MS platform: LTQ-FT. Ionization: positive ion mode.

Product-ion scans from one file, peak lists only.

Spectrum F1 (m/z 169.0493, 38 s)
126.031 44
141.055 615
169.050 999

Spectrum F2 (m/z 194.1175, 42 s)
58.066 45
74.097 8
96.996 20
105.034 23
129.979 8
135.044 125
148.040 9
148.078 174
176.073 9
176.111 11
194.119 999

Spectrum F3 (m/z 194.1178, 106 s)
56.060 6
58.066 46
64.043 7
87.871 7
96.996 9
101.916 8
105.034 129
129.932 8
135.045 109
148.040 8
148.078 120
152.948 11
176.111 15
194.119 999

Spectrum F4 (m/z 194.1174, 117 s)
58.066 36
60.902 8
74.097 11
105.034 59
108.977 11
111.985 13
135.045 114
148.040 11
148.078 121
148.112 71
176.073 8
176.109 10
194.119 999

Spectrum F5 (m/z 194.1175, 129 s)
58.066 56
74.097 9
96.996 9
105.034 123
111.985 8
135.044 95
148.039 27
148.078 156
148.112 128
176.073 8
176.109 26
194.119 999

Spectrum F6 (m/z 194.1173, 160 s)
58.066 40
74.097 27
96.996 10
105.034 70
135.044 143
148.078 195
176.071 13
176.109 14
194.119 999

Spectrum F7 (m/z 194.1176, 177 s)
58.066 54
74.097 8
84.938 7
96.996 27
105.034 59
107.049 8
118.082 8
135.045 141
148.038 9
148.078 228
176.071 9
194.119 999
